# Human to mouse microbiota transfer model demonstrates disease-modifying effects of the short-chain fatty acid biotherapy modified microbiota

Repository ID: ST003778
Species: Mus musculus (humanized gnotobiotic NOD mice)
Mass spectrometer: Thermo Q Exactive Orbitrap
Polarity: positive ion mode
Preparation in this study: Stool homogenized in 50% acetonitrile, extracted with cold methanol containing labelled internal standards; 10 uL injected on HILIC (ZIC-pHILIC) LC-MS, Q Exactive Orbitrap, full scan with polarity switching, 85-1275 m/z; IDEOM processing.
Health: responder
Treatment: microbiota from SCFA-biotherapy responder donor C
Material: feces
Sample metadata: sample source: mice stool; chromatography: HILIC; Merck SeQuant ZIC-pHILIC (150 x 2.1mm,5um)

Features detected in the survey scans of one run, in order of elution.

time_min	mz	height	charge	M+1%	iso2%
13.02	332.1944	1.4e6	-	-	-
13.02	147.0445	1.2e6	-	-	-
13.04	136.0761	5.1e6	-	-	-
13.04	284.1251	3.6e6	-	-	-
13.04	147.0849	2.3e6	-	-	-
13.04	123.0444	2.2e6	-	-	-
13.04	207.0771	1.5e6	-	-	-
13.04	400.2182	1.5e6	-	-	-
13.04	274.1760	1.2e6	-	-	-
13.04	282.0702	1.1e6	-	-	-
13.05	330.1488	2.8e6	-	-	-
13.05	335.1354	2.0e6	-	-	-
13.05	168.0639	1.5e6	-	-	-
13.05	226.0460	1.4e6	-	-	-
13.05	399.1870	1.4e6	-	-	-
13.07	203.1033	3.0e6	-	-	-
13.08	208.1187	1.6e6	-	-	-
13.08	147.0768	1.5e6	-	-	-
13.08	302.0873	1.3e6	-	-	-
13.08	204.0640	1.2e6	-	-	-
13.08	205.0908	1.0e6	-	-	-
13.10	192.1091	3.7e6	-	-	-
13.10	308.1353	3.5e6	-	-	-
13.10	330.1160	2.4e6	-	-	-
13.10	260.0883	2.0e6	-	-	-
13.10	298.1024	1.6e6	-	-	-
13.11	216.0874	4.5e6	-	-	-
13.11	308.1611	1.2e6	-	-	-
13.11	182.0945	1.1e6	-	-	-
13.13	144.1023	1.8e6	-	-	-
13.13	409.1818	1.1e6	-	-	-
13.14	299.1367	3.3e6	-	-	-
13.14	375.1996	1.6e6	-	-	-
13.14	204.0983	1.5e6	-	-	-
13.14	260.1498	1.5e6	-	-	-
13.17	225.0377	2.3e6	-	-	-
13.17	358.1361	1.1e6	-	-	-
13.19	314.1096	4.9e6	-	-	-
13.19	188.0926	1.4e6	-	-	-
13.19	347.1941	1.2e6	-	-	-
13.21	188.0359	2.1e6	-	-	-
13.21	701.2112	1.6e6	-	-	-
13.21	172.0674	1.4e6	-	-	-
13.22	231.0981	2.6e6	-	-	-
13.22	274.1887	1.7e6	-	-	-
13.22	336.0923	1.7e6	-	-	-
13.22	244.1184	1.3e6	-	-	-
13.24	215.0647	1.7e6	-	-	-
13.24	390.1074	1.3e6	-	-	-
13.24	180.0776	1.1e6	-	-	-
13.24	259.1402	1.1e6	-	-	-
13.25	201.0877	3.3e6	-	-	-
13.25	696.2560	1.1e6	-	-	-
13.25	340.1874	1.1e6	-	-	-
13.27	197.0908	1.8e6	-	-	-
13.27	316.0857	1.1e6	-	-	-
13.28	247.1294	5.1e6	-	-	-
13.28	258.1092	4.9e6	1	8	-
13.28	187.0721	1.3e6	-	-	-
13.28	313.1157	1.2e6	-	-	-
13.30	267.1347	3.2e6	1	18	-
13.30	286.1766	1.7e6	-	-	-
13.30	239.1509	1.3e6	-	-	-
13.31	290.1508	1.7e6	-	-	-
13.33	287.1240	3.5e6	-	-	-
13.33	194.1031	2.6e6	-	-	-
13.33	380.1819	1.8e6	-	-	-
13.33	408.1178	1.2e6	-	-	-
13.34	246.1090	5.6e6	-	-	-
13.34	246.1818	2.7e6	-	-	-
13.34	253.1553	2.2e6	-	-	-
13.34	292.1526	1.5e6	-	-	-
13.34	374.2391	1.2e6	-	-	-
13.36	319.1005	5.2e6	1	18	-
13.36	292.1034	2.2e6	-	-	-
13.36	227.0645	2.1e6	-	-	-
13.36	301.1027	1.5e6	-	-	-
13.36	217.1554	1.3e6	-	-	-
13.36	351.1283	1.0e6	-	-	-
13.37	258.0975	2.7e6	-	-	-
13.37	256.0935	2.2e6	-	-	-
13.37	338.1418	1.6e6	-	-	-
13.37	296.1352	1.1e6	-	-	-
13.39	262.1406	4.9e6	1	11	-
13.39	332.0957	4.1e6	-	-	-
13.39	192.1237	4.1e6	-	-	-
13.39	281.1117	1.5e6	-	-	-
13.40	233.0640	1.5e6	-	-	-
13.40	246.1343	1.5e6	-	-	-
13.42	296.0998	1.6e6	-	-	-
13.42	294.1447	1.4e6	-	-	-
13.42	314.1463	1.4e6	-	-	-
13.43	402.1509	2.1e6	-	-	-
13.43	401.2046	1.3e6	-	-	-
13.43	324.1888	1.1e6	-	-	-
13.45	211.6061	1.5e6	-	-	-
13.45	314.1717	1.2e6	-	-	-
13.47	401.1680	1.4e6	-	-	-
13.47	332.1336	1.3e6	-	-	-
13.47	442.1438	1.2e6	-	-	-
13.47	347.1576	1.1e6	-	-	-
13.47	297.1190	1.0e6	-	-	-
13.48	277.1398	4.7e6	-	-	-
13.48	240.1235	1.6e6	-	-	-
13.48	158.0929	1.2e6	-	-	-
13.48	211.0586	1.1e6	-	-	-
13.50	442.2706	3.2e6	1	34	-
13.50	436.2410	1.3e6	1	46	-
13.50	391.1465	1.2e6	-	-	-
13.51	143.0819	1.4e6	-	-	-
13.51	366.0643	1.2e6	-	-	-
13.53	272.1611	2.2e6	-	-	-
13.53	357.1656	1.9e6	-	-	-
13.53	308.1202	1.9e6	-	-	-
13.53	331.1631	1.4e6	-	-	-
13.54	296.1610	3.8e6	1	17	-
13.54	325.1760	3.0e6	-	-	-
13.54	351.1581	2.2e6	-	-	-
13.54	319.1507	1.6e6	-	-	-
13.56	364.1992	4.1e6	-	-	-
13.56	305.1540	1.7e6	-	-	-
13.56	326.1317	1.6e6	-	-	-
13.56	371.2018	1.5e6	-	-	-
13.57	275.1609	2.8e6	-	-	-
13.57	407.1663	1.3e6	-	-	-
13.57	360.1652	1.2e6	-	-	-
13.57	398.2023	1.1e6	-	-	-
13.57	325.1016	1.1e6	-	-	-
13.62	248.1245	1.5e6	-	-	-
13.63	254.0777	4.5e6	-	-	-
13.63	189.1241	3.4e6	-	-	-
13.63	231.1346	1.5e6	-	-	-
13.65	243.1457	4.4e6	-	-	-
13.65	164.0924	3.6e6	-	-	-
13.65	307.0988	1.6e6	-	-	-
13.65	346.1975	1.5e6	-	-	-
13.65	335.1615	1.3e6	-	-	-
13.66	343.1697	3.3e6	-	-	-
13.66	384.2131	1.7e6	1	28	-
13.66	353.1453	1.4e6	-	-	-
13.66	168.0923	1.4e6	-	-	-
13.66	360.0708	1.4e6	-	-	-
13.68	168.0889	1.2e6	-	-	-
13.68	162.6000	1.1e6	-	-	-
13.70	326.1712	1.7e6	-	-	-
13.70	168.1015	1.4e6	-	-	-
13.71	162.0766	5.4e6	-	-	-
13.71	212.0416	1.7e6	-	-	-
13.71	141.0379	1.7e6	-	-	-
13.71	252.1449	1.0e6	-	-	-
13.73	294.1817	1.4e6	-	-	-
13.73	300.1675	1.2e6	-	-	-
13.73	378.1765	1.1e6	-	-	-
13.74	132.0659	4.9e6	-	-	-
13.74	274.1044	4.0e6	-	-	-
13.74	150.0766	2.2e6	-	-	-
13.74	276.1571	1.4e6	-	-	-
13.74	255.0837	1.1e6	-	-	-
13.76	286.0539	3.4e6	-	-	-
13.76	122.0239	2.4e6	-	-	-
13.76	112.0396	2.1e6	-	-	-
13.76	95.0603	1.7e6	-	-	-
13.76	218.1142	1.4e6	-	-	-
13.76	138.0554	1.3e6	-	-	-
13.76	130.0978	1.3e6	-	-	-
13.77	135.0556	3.3e6	-	-	-
13.77	288.1214	2.8e6	-	-	-
13.77	341.1839	2.5e6	-	-	-
13.77	329.1477	1.4e6	-	-	-
13.79	217.1066	2.0e6	-	-	-
13.79	169.0743	2.0e6	-	-	-
13.79	240.0985	1.7e6	-	-	-
13.79	168.0654	1.7e6	-	-	-
13.79	340.1507	1.5e6	-	-	-
13.79	376.1723	1.2e6	-	-	-
13.79	260.1722	1.0e6	-	-	-
13.80	264.0719	2.9e6	-	-	-
13.80	121.0687	1.4e6	-	-	-
13.80	145.0976	1.2e6	-	-	-
13.80	210.0404	1.1e6	-	-	-
13.80	383.1202	1.1e6	-	-	-
13.82	187.1084	2.7e6	-	-	-
13.82	433.2061	1.6e6	-	-	-
13.82	184.0723	1.6e6	-	-	-
13.82	371.1449	1.2e6	-	-	-
13.82	458.1884	1.1e6	-	-	-
13.82	147.0228	1.1e6	-	-	-
13.83	476.2362	1.2e6	-	-	-
13.85	314.1093	2.3e6	-	-	-
13.86	351.2285	1.0e6	-	-	-
13.88	316.1505	4.4e6	-	-	-
13.88	227.1397	2.5e6	-	-	-
13.88	282.1197	1.4e6	-	-	-
13.89	230.1132	4.0e6	-	-	-
13.89	294.1064	2.3e6	-	-	-
13.89	329.1312	1.8e6	-	-	-
13.89	308.1546	1.7e6	-	-	-
13.89	191.1034	1.5e6	-	-	-
13.91	173.0927	2.1e6	-	-	-
13.91	403.1953	2.0e6	-	-	-
13.91	257.1251	1.6e6	-	-	-
13.91	311.1235	1.0e6	-	-	-
13.92	132.1023	5.2e6	-	-	-
13.92	288.1070	3.2e6	-	-	-
13.92	192.0872	2.8e6	-	-	-
13.92	313.1761	2.3e6	-	-	-
13.92	178.1080	1.9e6	-	-	-
13.92	283.1646	1.9e6	-	-	-
13.92	277.1037	1.8e6	-	-	-
13.92	362.1384	1.5e6	-	-	-
13.92	344.1557	1.1e6	-	-	-
13.94	322.1767	4.8e6	-	-	-
13.94	148.0972	3.2e6	-	-	-
13.94	352.1724	1.5e6	-	-	-
13.94	229.0822	1.1e6	-	-	-
13.95	417.1989	3.4e6	1	27	-
13.97	205.0691	1.8e6	-	-	-
13.97	387.1887	1.5e6	-	-	-
13.98	373.1731	3.4e6	-	-	-
13.98	274.1881	3.4e6	-	-	-
14.00	178.0716	1.9e6	-	-	-
14.00	312.1556	1.3e6	-	-	-
14.00	300.1924	1.1e6	-	-	-
14.01	246.1818	2.7e6	1	15	-
14.01	226.0828	1.8e6	-	-	-
14.03	238.0717	3.9e6	-	-	-
14.03	258.1336	1.9e6	-	-	-
14.03	218.1028	1.5e6	-	-	-
14.03	319.1626	1.2e6	-	-	-
14.04	250.1293	3.1e6	-	-	-
14.04	416.2147	3.0e6	-	-	-
14.04	369.1886	2.6e6	-	-	-
14.04	162.1130	1.8e6	-	-	-
14.04	86.0602	1.5e6	-	-	-
14.04	250.0928	1.2e6	-	-	-
14.06	278.0641	2.2e6	-	-	-
14.06	284.1608	1.1e6	-	-	-
14.08	208.6114	1.9e6	2	26	-
14.09	292.1664	1.5e6	-	-	-
14.09	188.1036	1.2e6	-	-	-
14.09	460.2049	1.1e6	-	-	-
14.11	258.1099	4.3e6	1	11	22
14.11	368.1552	1.5e6	-	-	-
14.12	192.0662	4.9e6	1	13	-
14.12	249.1452	3.8e6	-	-	-
14.12	387.1082	1.1e6	-	-	-
14.14	223.0929	1.6e6	-	-	-
14.14	361.1835	1.2e6	-	-	-
14.14	291.0960	1.1e6	-	-	-
14.15	224.1135	5.6e6	-	-	-
14.15	246.1090	2.3e6	-	-	-
14.15	474.1739	2.0e6	-	-	-
14.15	261.1449	1.9e6	-	-	-
14.15	341.1024	1.1e6	-	-	-
14.15	390.1999	1.1e6	-	-	-
14.15	337.1609	1.1e6	-	-	-
14.17	236.1136	4.4e6	-	-	-
14.17	209.0928	4.0e6	-	-	-
14.17	245.0757	1.6e6	-	-	-
14.18	219.1345	4.8e6	1	12	-
14.18	276.1926	2.8e6	-	-	-
14.18	232.0823	2.2e6	-	-	-
14.18	189.0877	1.4e6	-	-	-
14.20	230.1232	1.1e6	-	-	-
14.20	193.0826	1.1e6	-	-	-
14.21	233.0640	2.1e6	-	-	-
14.21	241.1187	1.5e6	-	-	-
14.21	343.1502	1.2e6	-	-	-
14.21	331.0452	1.2e6	-	-	-
14.23	426.1992	1.5e6	-	-	-
14.23	254.1504	1.3e6	-	-	-
14.24	313.1382	1.7e6	-	-	-
14.24	327.1550	1.5e6	-	-	-
14.26	263.1243	4.0e6	-	-	-
14.26	233.1138	3.2e6	-	-	-
14.26	210.0978	1.6e6	-	-	-
14.27	271.1291	3.6e6	-	-	-
14.27	174.0878	3.2e6	-	-	-
14.27	394.2098	1.5e6	-	-	-
14.27	423.2246	1.1e6	-	-	-
14.27	316.1148	1.1e6	-	-	-
14.30	220.0822	2.6e6	-	-	-
14.30	403.1351	1.7e6	-	-	-
14.30	285.1578	1.5e6	-	-	-
14.30	154.0979	1.5e6	-	-	-
14.32	270.1537	1.6e6	-	-	-
14.33	311.1606	3.5e6	-	-	-
14.33	379.1830	3.2e6	-	-	-
14.33	278.1502	2.4e6	-	-	-
14.33	202.0716	2.4e6	-	-	-
14.33	362.1557	1.1e6	-	-	-
14.35	273.1084	2.2e6	-	-	-
14.35	321.1297	2.1e6	-	-	-
14.35	492.1843	2.1e6	1	38	-
14.35	88.0393	1.7e6	-	-	-
14.36	264.0718	4.4e6	1	10	-
14.36	228.0509	3.6e6	-	-	-
14.36	332.1613	3.0e6	1	36	63
14.36	384.2133	2.9e6	-	-	-
14.36	198.0438	1.5e6	-	-	-
14.38	330.1046	1.2e6	-	-	-
14.38	371.1809	1.2e6	-	-	-
14.38	259.0814	1.1e6	-	-	-
14.40	348.1447	2.7e6	-	-	-
14.40	302.1705	2.2e6	-	-	-
14.41	352.1872	1.6e6	-	-	-
14.41	370.1724	1.2e6	-	-	-
14.41	218.0665	1.1e6	-	-	-
14.43	365.1827	1.9e6	-	-	-
14.43	287.1721	1.5e6	-	-	-
14.43	416.1780	1.2e6	-	-	-
14.43	329.1331	1.1e6	-	-	-
14.44	191.0749	3.7e6	1	18	-
14.44	466.2300	1.3e6	-	-	-
14.44	472.1588	1.1e6	-	-	-
14.46	252.1083	5.5e6	-	-	-
14.46	329.1712	2.9e6	1	34	-
14.46	144.0658	1.9e6	-	-	-
14.46	184.0723	1.2e6	-	-	-
14.46	277.0899	1.2e6	-	-	-
14.46	355.1629	1.1e6	-	-	-
14.46	309.1297	1.0e6	-	-	-
14.47	279.1557	2.8e6	-	-	-
14.47	300.1311	2.0e6	-	-	-
14.47	324.1557	1.5e6	-	-	-
14.50	125.0762	4.4e6	-	-	-
14.50	236.1862	2.6e6	-	-	-
14.52	196.0822	4.3e6	-	-	-
14.52	201.0376	1.3e6	-	-	-
14.53	164.0922	3.3e6	-	-	-
14.53	161.0924	2.8e6	-	-	-
14.53	208.0723	2.7e6	-	-	-
14.53	232.1660	1.3e6	-	-	-
14.53	361.1728	1.2e6	-	-	-
14.55	165.0885	2.5e6	-	-	-
14.55	178.0592	2.0e6	-	-	-
14.55	251.1119	1.4e6	-	-	-
14.55	157.0742	1.3e6	-	-	-
14.55	398.1933	1.1e6	-	-	-
14.55	148.0713	1.0e6	-	-	-
14.56	228.0983	2.6e6	-	-	-
14.56	421.1455	1.5e6	-	-	-
14.56	244.0801	1.4e6	-	-	-
14.56	355.1866	1.4e6	-	-	-
14.56	218.1334	1.3e6	-	-	-
14.56	406.1942	1.1e6	-	-	-
14.56	339.1558	1.1e6	-	-	-
14.58	90.0550	4.7e6	-	-	-
14.58	253.1191	4.0e6	1	25	-
14.58	220.1185	2.4e6	-	-	-
14.58	266.0965	1.7e6	-	-	-
14.58	317.1495	1.4e6	-	-	-
14.58	345.1781	1.2e6	-	-	-
14.59	244.0932	1.6e6	-	-	-
14.59	275.1722	1.1e6	-	-	-
14.59	312.1563	1.1e6	-	-	-
14.61	256.0818	3.0e6	-	-	-
14.61	383.1170	2.5e6	1	25	-
14.61	431.1667	1.7e6	-	-	-
14.62	343.1983	2.4e6	-	-	-
14.62	303.1191	1.7e6	-	-	-
14.62	218.1138	1.3e6	-	-	-
14.62	272.1122	1.1e6	-	-	-
14.64	260.1245	5.6e6	1	12	-
14.64	178.1078	2.1e6	-	-	-
14.64	427.1829	2.0e6	-	-	-
14.64	166.0866	1.5e6	-	-	-
14.64	364.1876	1.3e6	-	-	-
14.64	386.1476	1.3e6	-	-	-
14.64	148.0725	1.2e6	-	-	-
14.65	203.1032	4.6e6	1	10	-
14.65	396.1885	2.2e6	-	-	-
14.65	211.1082	1.4e6	-	-	-
14.65	292.1393	1.3e6	-	-	-
14.65	385.1244	1.1e6	-	-	-
14.67	317.1465	2.6e6	-	-	-
14.67	216.0983	1.6e6	-	-	-
14.67	448.1960	1.5e6	-	-	-
14.68	157.0612	1.1e6	-	-	-
14.70	190.1273	5.1e6	-	-	-
14.70	453.2075	1.4e6	-	-	-
14.70	280.1032	1.3e6	-	-	-
14.70	236.0768	1.3e6	-	-	-
14.71	204.0984	5.5e6	-	-	-
14.73	359.1932	2.0e6	-	-	-
14.73	389.1674	1.2e6	-	-	-
14.73	385.1724	1.0e6	-	-	-
14.74	194.1029	1.5e6	-	-	-
14.74	400.2104	1.2e6	-	-	-
14.76	241.1299	2.4e6	-	-	-
14.76	257.1134	2.3e6	-	-	-
14.76	412.1824	1.2e6	-	-	-
14.78	278.1237	5.5e6	1	10	-
14.78	94.0621	3.6e6	-	-	-
14.78	148.0712	2.1e6	-	-	-
14.78	282.1566	1.8e6	-	-	-
14.78	146.1007	1.0e6	-	-	-
14.79	270.1190	2.1e6	-	-	-
14.79	148.0837	2.0e6	-	-	-
14.79	148.0768	1.8e6	-	-	-
